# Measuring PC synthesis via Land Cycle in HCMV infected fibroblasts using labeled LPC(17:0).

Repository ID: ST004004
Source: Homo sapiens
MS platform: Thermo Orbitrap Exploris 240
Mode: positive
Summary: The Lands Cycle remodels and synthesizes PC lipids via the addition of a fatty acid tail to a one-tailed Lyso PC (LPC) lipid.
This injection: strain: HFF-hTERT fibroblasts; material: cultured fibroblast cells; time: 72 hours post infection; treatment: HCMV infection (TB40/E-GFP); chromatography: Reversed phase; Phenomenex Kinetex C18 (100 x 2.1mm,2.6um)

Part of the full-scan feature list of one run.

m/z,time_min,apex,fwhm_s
940.8326,11.84,5.3e5,6
864.8019,11.84,5.0e5,6
925.7963,11.84,3.0e5,4
832.7413,11.84,2.9e5,6
881.6990,11.84,2.3e5,8
843.6835,11.84,1.6e5,6
1573.4295,11.84,1.2e5,6
575.5031,11.84,1.1e5,17
1451.2826,11.84,8.6e4,4
738.5427,11.84,8.3e4,5
919.7147,11.85,1.7e5,8
934.7860,11.85,1.2e5,8
514.3947,11.85,9.3e4,14
1268.1268,11.87,4.0e5,4
1263.1718,11.87,2.5e5,3
710.6805,11.87,2.4e5,6
926.8531,11.87,2.3e5,5
682.6496,11.87,1.9e5,4
661.5320,11.87,1.4e5,4
1450.2794,11.87,9.9e4,3
1318.1424,11.88,1.6e5,4
288.9219,11.88,1.2e5,158
1314.1902,11.88,1.0e5,3
760.6967,11.89,3.1e5,5
711.5477,11.90,9.8e4,4
910.7851,11.91,2.9e5,9
858.7566,11.92,8.2e5,8
924.8833,11.92,4.2e5,8
869.6991,11.92,3.6e5,6
911.7895,11.92,2.8e5,7
732.6650,11.92,2.0e5,5
484.3842,11.92,1.4e5,16
874.7308,11.92,1.1e5,4
922.7855,11.93,8.3e5,6
1006.8796,11.93,4.0e5,5
927.7414,11.93,2.0e5,6
928.8296,11.93,1.6e5,13
815.7856,11.94,2.6e5,5
899.8777,11.94,1.5e5,4
424.2176,11.94,9.1e4,32
921.7134,11.95,1.7e5,6
820.7401,11.95,8.0e4,6
815.7102,11.96,4.2e5,5
721.5893,11.96,3.5e5,5
871.7052,11.96,9.7e4,8
894.8485,11.97,1.1e6,5
716.6340,11.97,7.8e5,5
800.7280,11.97,5.2e5,4
891.7416,11.97,4.4e5,13
697.5892,11.97,2.6e5,4
777.7310,11.97,1.8e5,5
786.7108,11.97,9.4e4,4
692.6294,11.98,2.8e5,10
1503.3149,11.98,1.2e5,4
762.7120,12.00,2.2e5,6
678.6182,12.00,2.1e5,5
882.8266,12.00,2.1e5,9
1321.1616,12.00,1.5e5,4
1320.1589,12.00,1.1e5,4
736.6967,12.01,3.3e5,6
687.5477,12.01,1.8e5,4
708.6654,12.02,2.0e5,6
739.5616,12.02,8.0e4,6
949.8050,12.03,2.5e5,8
1529.3297,12.03,1.4e5,5
988.9148,12.03,1.1e5,10
679.6215,12.03,9.5e4,4
669.6284,12.03,9.3e4,5
953.7599,12.03,8.6e4,6
722.6802,12.03,8.0e4,4
633.5578,12.04,3.2e5,4
948.7330,12.04,1.7e5,7
1490.3083,12.04,1.1e5,3
660.4890,12.04,9.1e4,26
377.1958,12.04,9.1e4,23
884.7723,12.05,8.3e5,8
846.7564,12.05,4.8e5,4
895.7153,12.05,4.5e5,7
1032.8946,12.05,1.4e5,6
572.4882,12.05,1.1e5,21
435.3217,12.05,1.1e5,6
514.3946,12.05,9.3e4,6
878.8178,12.06,6.7e5,5
392.2878,12.06,6.4e5,636
948.8016,12.06,3.3e5,7
857.6993,12.06,2.4e5,4
520.4358,12.06,1.9e5,6
883.8490,12.06,1.6e5,4
760.5847,12.06,1.3e5,9
750.5584,12.06,1.2e5,8
371.3156,12.06,1.0e5,23
937.6996,12.06,9.7e4,5
924.8015,12.07,1.0e6,7
1008.8949,12.07,5.2e5,5
911.8795,12.07,3.7e5,5
976.9146,12.07,3.2e5,4
520.3630,12.07,2.6e5,6
684.6133,12.07,2.4e5,5
994.8785,12.07,2.0e5,5
755.6947,12.07,1.7e5,4
947.7292,12.07,1.6e5,8
966.8471,12.07,1.5e5,3
464.3733,12.07,1.5e5,5
274.2739,12.07,1.0e5,8
909.7127,12.07,9.9e4,6
662.6082,12.07,8.7e4,8
929.7568,12.08,2.2e5,4
1648.4509,12.10,1.3e5,4
696.6655,12.10,1.2e5,6
429.0885,12.10,8.9e4,16
801.7308,12.11,1.2e5,5
895.8317,12.11,1.2e5,4
697.6688,12.11,9.7e4,5
738.7122,12.12,1.2e6,6
1296.1582,12.12,2.5e5,6
1291.2034,12.12,1.7e5,4
1510.3602,12.12,1.0e5,3
602.4471,12.12,9.7e4,36
531.2716,12.12,9.4e4,3
1516.3260,12.12,8.3e4,3
675.5493,12.13,1.7e5,6
299.0616,12.13,1.0e5,24
582.5499,12.13,9.9e4,6
742.6499,12.14,1.8e5,4
1504.3250,12.14,1.6e5,4
888.7471,12.14,1.4e5,6
396.3320,12.14,1.1e5,64
1712.4921,12.14,1.0e5,5
973.7449,12.14,8.0e4,6
692.6339,12.15,7.0e5,9
883.7146,12.15,4.4e5,8
943.8519,12.15,3.4e5,13
935.7294,12.15,2.8e5,7
724.6963,12.15,2.7e5,6
698.5926,12.15,2.0e5,4
885.7208,12.15,1.4e5,8
940.7600,12.15,1.3e5,8
908.7713,12.15,1.0e5,16
829.8011,12.16,6.1e5,4
866.8122,12.16,5.9e5,8
936.8004,12.16,2.0e5,6
834.2390,12.16,1.8e5,9
826.7450,12.16,8.8e4,5
913.8945,12.17,2.6e5,4
921.7312,12.17,1.7e5,8
806.7596,12.17,1.1e5,10
1020.8953,12.17,1.0e5,8
1707.5372,12.17,1.0e5,3
974.8160,12.17,8.0e4,9
904.8330,12.18,1.1e6,8
829.7256,12.18,1.1e6,5
986.9019,12.18,8.7e5,8
942.8481,12.18,3.4e5,13
990.9296,12.18,3.0e5,8
884.7185,12.18,3.0e5,8
907.7635,12.18,3.0e5,8
896.8524,12.18,2.8e5,3
1713.4942,12.18,1.5e5,5
845.6992,12.18,1.4e5,4
834.7570,12.18,1.1e5,6
952.7192,12.18,9.3e4,6
912.8009,12.19,9.6e5,11
996.8949,12.19,5.5e5,6
257.2668,12.19,4.8e5,820
917.7577,12.19,1.9e5,11
1001.9269,12.19,1.7e5,9
551.5032,12.19,9.1e4,5
925.6988,12.19,9.1e4,6
405.2102,12.20,9.0e4,41
910.7343,12.22,1.6e5,9
680.4800,12.22,1.1e5,21
961.7445,12.24,1.0e5,7
377.1959,12.24,8.5e4,8
925.8955,12.25,1.1e6,4
931.8514,12.25,1.0e6,5
930.8483,12.25,1.0e6,6
997.8993,12.25,5.5e5,7
776.7279,12.25,5.4e5,5
897.8648,12.25,5.1e5,4
764.7282,12.25,4.1e5,4
285.2981,12.25,4.0e5,846
871.7151,12.25,3.9e5,5
697.5892,12.25,3.0e5,10
685.5896,12.25,2.8e5,5
912.8814,12.25,2.0e5,3
981.8679,12.25,2.0e5,3
1722.5601,12.25,1.9e5,4
794.7593,12.25,1.8e5,8
878.8519,12.25,1.6e5,6
750.5585,12.25,1.6e5,4
1034.9115,12.25,1.4e5,16
833.7792,12.25,1.3e5,8
1689.4902,12.25,1.1e5,4
734.6811,12.25,1.0e5,8
630.4786,12.25,9.8e4,33
578.5227,12.25,9.5e4,15
911.7384,12.25,9.0e4,4
916.8677,12.25,8.5e4,7
860.7721,12.26,8.8e5,6
909.7313,12.26,2.3e5,6
